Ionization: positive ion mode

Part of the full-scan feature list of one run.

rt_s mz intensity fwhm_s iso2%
1035 620.603 8.8e1 7 -
1035 674.657 6.8e1 17 -
1035 650.656 6.8e1 7 -
1035 647.618 5.9e1 4 -
1036 607.596 6.7e1 20 -
1036 603.565 6.4e1 18 -
1036 619.590 6.0e1 8 -
1036 596.611 7.3e1 14 -
1036 576.550 7.0e1 21 -
1036 660.639 6.9e1 9 -
1037 578.569 7.9e1 10 -
1037 582.595 6.7e1 17 -
1037 605.581 6.0e1 3 -
1038 566.564 8.1e1 31 -
1038 550.535 7.5e1 28 -
1038 602.559 6.3e1 5 -
1038 595.600 5.8e1 8 -
1038 590.570 8.1e1 4 -
1038 554.565 6.5e1 20 -
1038 688.672 6.4e1 10 -
1039 592.580 8.3e1 17 -
1039 568.579 6.5e1 23 -
1039 647.630 5.8e1 5 -
1039 634.628 9.4e1 8 -
1039 646.627 7.6e1 10 -
1039 623.624 6.5e1 9 -
1040 622.623 9.3e1 32 -
1040 632.602 8.4e1 10 -
1040 674.645 7.2e1 5 -
1040 658.620 7.1e1 15 -
1040 631.598 5.8e1 16 -
1040 662.646 7.5e1 5 -
1041 636.640 8.5e1 8 -
1041 578.566 8.6e1 22 -
1042 592.580 8.8e1 26 -
1042 664.669 7.4e1 8 -
1042 576.541 7.2e1 3 -
1042 676.664 6.7e1 6 -
1042 593.582 6.3e1 16 -
1042 609.616 6.0e1 4 -
1042 646.617 8.0e1 7 -
1042 610.625 7.9e1 27 -
1042 590.564 7.2e1 6 -
1043 605.576 6.0e1 6 -
1043 538.535 6.1e1 39 -
1044 660.633 7.0e1 9 -
1044 536.519 6.1e1 28 -
1044 588.550 5.9e1 14 -
1044 650.652 9.0e1 8 -
1044 620.611 8.7e1 19 -
1044 619.591 6.7e1 7 -
1044 635.630 6.0e1 3 -
1045 616.583 6.0e1 10 -
1046 624.637 7.9e1 4 -
1046 865.518 1.6e2 4 -
1046 765.460 1.0e2 4 -
1047 797.513 8.4e3 2 -
1047 792.567 3.5e3 4 13
1047 1572.054 1.5e3 3 47
1047 806.581 1.4e3 3 16
1047 862.606 2.5e2 3 -
1047 821.599 2.4e2 4 -
1047 833.477 1.8e2 4 -
1047 780.532 1.4e2 3 -
1047 686.458 1.3e2 4 -
1047 859.605 1.2e2 3 -
1047 836.581 7.8e1 4 -
1047 757.529 6.8e1 5 -
1047 771.469 1.1e3 4 -
1047 613.486 1.1e3 3 -
1047 731.438 8.4e2 4 -
1047 691.409 6.4e2 4 12
1047 813.496 5.4e2 4 25
1047 820.597 4.4e2 4 -
1047 1567.106 1.7e2 3 62
1047 748.447 1.7e2 5 -
1047 843.534 1.4e2 3 -
1047 787.450 1.3e2 5 -
1047 775.533 1.2e2 3 -
1047 725.419 8.4e1 6 -
1047 818.577 8.3e1 3 -
1047 805.477 8.2e1 4 -
1047 828.519 7.8e1 5 -
1047 876.627 6.9e1 3 -
1047 854.577 6.4e1 3 -
1048 753.411 3.3e2 5 16
1048 766.510 3.2e2 4 -
1048 726.473 1.8e2 4 -
1048 788.470 1.4e2 4 -
1048 747.419 1.1e2 4 -
1048 707.392 1.1e2 4 -
1048 774.488 6.4e1 5 -
1048 762.471 6.2e1 4 -
1048 705.392 5.9e1 5 -
1048 750.525 9.6e1 15 -
1048 866.519 8.4e1 5 -
1049 662.661 6.8e1 8 -
1049 674.658 6.4e1 5 -
1050 594.598 8.6e1 7 -
1050 650.657 6.7e1 5 -
